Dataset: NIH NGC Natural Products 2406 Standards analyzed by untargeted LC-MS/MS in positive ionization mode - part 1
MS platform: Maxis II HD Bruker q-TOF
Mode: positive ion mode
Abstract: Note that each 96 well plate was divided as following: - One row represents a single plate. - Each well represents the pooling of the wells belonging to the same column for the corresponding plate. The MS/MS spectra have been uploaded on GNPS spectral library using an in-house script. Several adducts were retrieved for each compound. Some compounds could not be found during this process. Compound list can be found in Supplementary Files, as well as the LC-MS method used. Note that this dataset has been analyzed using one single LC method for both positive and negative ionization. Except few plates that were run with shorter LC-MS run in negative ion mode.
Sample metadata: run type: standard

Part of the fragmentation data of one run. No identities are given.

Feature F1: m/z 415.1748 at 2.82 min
105.070|18
121.056|12
133.064|9
157.065|10
159.079|13
163.039|18
173.100|11
191.112|8
203.142|13
220.111|23
221.123|16
227.140|13
229.160|8
231.139|11
231.174|11
233.154|15
255.138|38
257.156|42
259.130|12
273.151|63
275.165|45
276.172|10
283.136|17
284.143|9
301.149|100
302.144|14
319.158|30
337.165|8

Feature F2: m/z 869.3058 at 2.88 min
83.049|16
85.028|69
97.028|37
111.044|24
115.038|40
127.038|11
129.054|47
133.048|19
147.065|83
149.048|13
153.054|12
157.049|12
163.061|11
169.049|12
171.063|17
211.059|19
225.075|58
229.070|13
239.094|31
243.088|36
257.102|18
265.091|11
273.097|23
275.112|21
279.106|100
293.122|74
295.102|18
309.119|27

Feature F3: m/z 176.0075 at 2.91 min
86.005|23
86.991|9
88.000|6
94.992|16
95.008|100
104.014|23
116.005|31
117.006|7
118.858|5
125.009|19
125.999|5
134.977|5
137.010|6

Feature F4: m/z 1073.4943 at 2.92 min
85.029|43
97.028|45
111.043|31
115.038|76
129.056|81
139.035|19
145.050|16
147.066|34
149.059|14
163.061|16
171.064|21
175.148|23
183.058|14
239.092|27
243.085|36
257.193|15
258.106|14
275.114|25
279.110|100
293.122|34
295.104|26
309.115|42
351.246|13
352.266|14
363.103|13
425.167|16
428.152|16
441.158|13

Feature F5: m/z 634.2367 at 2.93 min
81.070|18
83.049|29
95.083|22
137.131|61
152.988|23
162.098|18
168.032|16
170.992|19
171.053|18
189.009|100
201.131|28
203.029|28
207.015|18
208.069|17
219.025|16
221.039|28
237.024|30
261.028|19
300.048|18
341.051|17
357.058|22
423.170|21
449.108|22
467.110|25
479.111|17
556.231|61
556.733|31
565.243|18

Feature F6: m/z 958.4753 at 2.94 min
81.071|12
83.049|29
85.029|64
95.047|20
97.028|28
109.100|25
111.044|44
115.040|38
121.099|24
129.054|90
133.054|15
139.040|38
147.066|63
149.045|13
149.134|20
153.057|14
163.058|14
195.064|14
225.078|78
239.091|34
243.089|34
257.100|21
261.100|27
275.112|18
279.109|100
293.124|88
309.124|17
441.163|21

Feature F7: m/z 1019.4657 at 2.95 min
79.019|36
83.049|48
85.028|57
86.032|14
95.043|15
97.029|52
111.045|50
115.038|16
127.032|16
129.055|100
133.052|17
147.067|69
153.055|12
165.080|15
171.061|12
205.197|22
213.074|15
225.078|61
239.093|36
243.089|71
257.103|28
261.095|24
273.110|12
275.119|16
279.109|45
293.124|58
309.120|34
441.160|12

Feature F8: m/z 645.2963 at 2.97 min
175.149|5
189.164|11
191.179|12
216.067|38
262.070|21
300.089|5
314.107|4
368.219|7
406.238|100
407.240|24
424.248|48
425.255|20
434.230|8
435.228|4
438.128|5
452.243|94
453.248|23
454.250|4
470.252|63
471.257|10
479.248|4
480.235|13
498.251|74
499.262|10
591.271|7
627.293|10
645.306|39

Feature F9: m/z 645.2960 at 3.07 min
187.080|9
189.163|25
191.106|6
215.065|6
216.068|9
217.068|8
240.235|5
262.073|13
286.066|5
368.225|13
373.112|5
383.226|10
406.239|88
407.234|18
424.248|28
434.231|6
452.245|100
453.249|87
454.254|12
467.118|5
470.256|57
470.707|6
471.251|9
480.241|26
498.189|6
498.250|72
499.253|21
500.270|5

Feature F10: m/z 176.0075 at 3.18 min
77.987|32
86.005|33
86.997|55
95.009|100
96.002|25
104.015|89
107.990|7
109.989|17
110.996|17
116.007|72
125.012|34
141.070|5
156.028|11

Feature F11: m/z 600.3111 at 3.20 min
121.101|7
125.096|8
143.109|10
187.150|9
189.164|8
202.125|15
205.161|15
218.120|7
223.173|30
232.134|11
246.114|40
247.120|12
276.126|30
277.137|5
284.131|6
294.136|35
313.074|10
330.138|7
332.156|15
376.142|100
377.143|14
378.158|8
484.243|6
564.299|15
565.304|7
582.204|5
582.313|28
583.320|10

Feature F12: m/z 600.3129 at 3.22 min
119.087|9
125.095|12
187.151|13
189.129|12
202.130|10
205.163|29
218.119|13
223.171|16
224.178|8
232.137|10
246.116|79
256.143|8
276.126|42
284.135|7
294.134|32
295.133|12
313.072|23
314.071|10
332.153|8
376.143|100
377.147|24
378.155|9
456.205|13
554.316|8
563.196|9
564.302|37
581.212|11
582.307|23

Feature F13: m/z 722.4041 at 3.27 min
99.080|23
119.052|17
121.068|33
129.068|18
133.066|23
137.060|23
145.066|22
145.104|26
147.082|22
159.081|19
161.059|29
171.083|21
173.097|61
175.081|23
187.080|25
201.093|64
217.126|41
218.133|53
243.107|17
253.160|24
269.154|14
271.173|61
281.162|22
289.184|28
299.169|100
317.180|88
318.184|16
687.386|14

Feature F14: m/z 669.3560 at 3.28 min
129.071|18
135.044|16
137.060|32
145.103|18
147.046|13
155.087|15
158.075|26
159.082|31
161.063|30
171.082|27
173.097|60
183.085|14
185.065|16
187.077|27
189.133|14
191.114|14
199.109|13
200.123|13
201.094|67
217.126|26
218.130|26
219.140|16
235.137|25
253.161|19
271.171|30
281.157|22
299.169|100
317.176|81

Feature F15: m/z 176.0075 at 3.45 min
76.999|6
78.997|7
85.990|7
86.004|7
94.992|17
95.009|100
96.008|6
104.014|24
110.892|13
116.007|48
117.998|6
125.008|8
137.003|6
138.996|6

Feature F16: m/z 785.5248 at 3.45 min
171.107|5
268.265|100
269.268|23
341.184|7
360.189|6
371.328|29
415.211|5
437.193|8
445.260|4

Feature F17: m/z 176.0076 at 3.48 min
86.004|41
86.992|13
95.009|100
95.099|9
96.005|6
104.014|41
105.012|14
109.132|5
116.007|51
116.143|6
125.011|9
126.008|8
146.007|32
148.029|10
152.990|6
170.967|7

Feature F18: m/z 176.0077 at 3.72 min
78.014|5
86.006|17
95.010|100
104.014|40
107.002|24
116.006|18
117.007|9
125.012|14
137.001|9
146.009|17

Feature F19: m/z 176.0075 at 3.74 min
76.999|8
79.022|5
86.003|8
95.009|100
104.015|46
107.004|8
116.007|65
117.006|15
125.012|9
137.021|10
156.986|6

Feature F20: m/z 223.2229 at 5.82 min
81.067|32
91.051|11
92.033|10
92.057|26
93.069|13
94.073|12
105.045|8
105.067|21
106.049|15
106.073|21
107.088|49
108.090|21
109.100|8
110.100|10
114.950|8
120.093|13
121.090|8
122.104|20
124.121|9
135.119|17
136.119|12
149.132|27
150.112|15
150.136|100
151.135|12
156.960|10
206.199|43
223.225|25

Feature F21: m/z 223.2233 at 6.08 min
77.041|10
80.059|37
82.076|15
91.056|17
92.060|38
93.071|30
94.056|15
94.068|20
96.092|11
97.104|12
105.048|12
105.071|22
106.047|13
106.074|11
107.086|23
108.090|40
119.063|10
119.085|19
121.104|11
122.107|24
124.120|31
124.936|9
135.116|16
136.120|11
149.134|97
150.138|100
155.980|13
206.201|31

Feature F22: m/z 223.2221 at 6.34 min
79.054|10
81.069|9
82.075|20
91.048|27
92.052|20
93.070|60
94.076|12
95.086|11
105.068|12
106.050|11
107.088|19
108.087|38
120.088|6
121.100|11
122.105|39
123.976|17
135.102|9
136.119|31
149.131|23
150.138|100
168.937|4
181.979|8
206.199|38
223.221|11

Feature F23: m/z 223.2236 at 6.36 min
79.055|10
80.059|33
83.087|8
91.054|19
93.068|28
94.077|24
95.083|15
105.043|25
105.071|44
106.044|10
106.074|9
107.086|31
108.088|59
110.081|8
121.099|38
122.107|14
132.961|12
133.069|8
135.109|10
136.119|19
138.138|13
149.133|39
150.134|100
151.137|10
156.962|11
206.196|39
206.820|9
207.200|5

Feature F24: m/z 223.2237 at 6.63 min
79.049|12
81.070|20
82.039|14
82.071|4
91.052|7
92.059|27
93.070|40
94.072|27
105.069|18
106.075|16
107.085|27
108.087|15
109.101|9
122.102|9
124.082|9
124.122|10
134.083|9
137.960|10
149.132|48
150.136|100
151.135|7
172.957|8
205.200|6
206.202|43

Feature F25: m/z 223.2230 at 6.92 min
79.058|22
80.060|9
80.948|8
81.069|10
83.063|8
83.086|10
91.056|30
92.046|8
94.075|20
96.088|12
106.046|7
107.087|30
108.089|26
110.104|10
118.072|7
119.061|10
120.062|7
121.100|18
122.105|13
124.122|12
134.079|14
135.114|7
149.132|43
150.139|100
151.146|12
205.195|11
206.111|5
206.204|21

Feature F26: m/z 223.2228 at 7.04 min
79.053|8
81.057|7
81.070|13
91.055|84
92.057|10
93.070|23
94.063|8
96.049|9
96.090|13
105.044|9
105.072|15
107.084|41
108.086|23
111.065|8
121.059|18
121.099|21
122.101|5
123.114|7
124.117|10
124.939|13
149.129|37
150.135|100
175.142|11
206.199|54
223.220|8

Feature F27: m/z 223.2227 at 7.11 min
80.055|8
82.073|8
91.049|18
92.050|16
93.066|18
94.068|7
95.047|14
97.098|7
105.048|15
107.084|16
108.087|31
109.064|11
119.058|10
119.087|10
120.059|7
121.086|13
121.098|17
122.101|6
123.103|10
149.130|69
150.135|100
164.147|9
205.159|5
206.194|27

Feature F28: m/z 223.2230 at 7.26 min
80.061|14
80.948|7
91.056|27
92.057|8
93.072|21
95.089|25
96.087|11
96.938|13
103.056|11
105.049|16
105.073|9
106.048|8
106.074|8
107.091|32
108.093|23
110.068|7
119.052|5
121.103|18
122.106|12
124.125|13
129.074|7
134.103|6
135.117|21
145.104|13
150.139|100
177.963|14
206.200|10

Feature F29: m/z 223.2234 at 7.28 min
79.051|6
81.070|8
86.995|8
91.057|8
92.055|11
94.074|24
95.051|28
96.091|11
97.102|8
105.059|7
107.053|9
108.086|20
119.063|22
120.047|8
120.090|6
122.106|17
124.055|13
135.119|5
149.133|81
150.138|100
205.199|7
206.202|29

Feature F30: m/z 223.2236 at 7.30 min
82.076|8
91.055|44
92.033|5
92.048|7
93.071|27
95.084|9
105.042|8
105.067|8
106.047|11
107.084|24
107.147|9
108.088|71
119.061|8
120.065|14
124.117|5
149.134|63
150.137|100
205.199|13
206.197|44

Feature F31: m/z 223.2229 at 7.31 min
91.041|11
91.056|26
93.069|17
94.058|11
94.074|21
95.086|9
105.045|9
107.079|19
108.088|11
109.100|7
110.102|6
119.086|7
120.090|10
121.099|15
122.103|24
132.969|9
149.130|59
149.987|6
150.088|10
150.135|100
150.170|8
156.964|10
163.149|12
205.944|6
206.163|9
206.199|13
207.161|6

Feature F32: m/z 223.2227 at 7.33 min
77.038|21
79.055|7
82.074|10
83.069|11
91.047|20
93.030|14
93.066|23
94.074|14
95.047|5
95.084|10
104.060|11
107.084|34
108.082|21
119.083|6
120.063|10
120.087|10
121.093|16
122.109|12
123.116|8
136.124|11
142.942|7
149.131|60
150.136|100
206.199|32

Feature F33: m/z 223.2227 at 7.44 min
79.009|6
79.054|6
80.052|17
81.068|9
91.054|19
93.069|48
94.070|30
95.042|10
95.087|9
96.054|6
105.044|24
106.074|10
107.086|16
108.088|21
109.091|7
116.970|7
121.084|8
122.109|17
123.118|23
133.076|5
134.106|11
136.119|9
137.130|6
149.132|35
150.136|100
151.136|7
164.150|6
206.199|31

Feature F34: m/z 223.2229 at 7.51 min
79.053|11
91.055|22
92.055|11
93.069|45
94.073|12
96.051|7
105.066|7
106.072|30
107.084|12
109.097|21
110.103|13
119.064|9
119.080|20
120.087|7
121.102|10
122.111|23
123.120|19
124.120|19
136.119|9
138.130|9
149.132|43
150.136|83
156.962|7
164.153|7
206.195|100

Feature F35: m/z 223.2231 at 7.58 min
79.051|25
80.056|11
81.046|10
81.069|16
83.090|15
91.047|10
92.056|10
93.067|37
95.048|9
99.096|13
105.046|12
105.070|13
106.041|20
106.074|14
106.129|11
107.086|12
109.098|26
110.104|9
119.049|8
120.085|9
121.099|9
122.107|29
123.114|11
136.123|10
149.131|36
150.136|100
205.184|14
206.206|10

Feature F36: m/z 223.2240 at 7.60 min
81.061|12
91.053|10
92.057|4
93.051|14
94.071|13
105.042|11
106.044|9
106.070|5
107.083|44
108.088|26
109.062|9
109.102|9
111.107|7
117.065|9
118.074|9
121.098|20
122.101|11
130.907|11
149.138|9
150.136|100
164.147|11
205.196|24
206.196|31

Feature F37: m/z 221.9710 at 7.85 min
79.020|5
79.054|19
81.016|5
91.056|7
93.047|7
93.068|40
95.049|6
95.086|6
96.090|8
105.045|17
105.067|10
105.951|5
107.083|49
111.966|9
117.936|5
119.057|5
121.100|12
123.116|10
127.973|6
134.067|6
135.115|14
136.953|8
149.130|100
152.948|19
153.958|8
205.192|8

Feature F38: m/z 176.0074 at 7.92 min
76.997|8
86.003|30
95.008|100
95.999|14
97.002|5
104.013|45
106.998|6
107.987|4
116.004|49
125.009|15
146.007|13
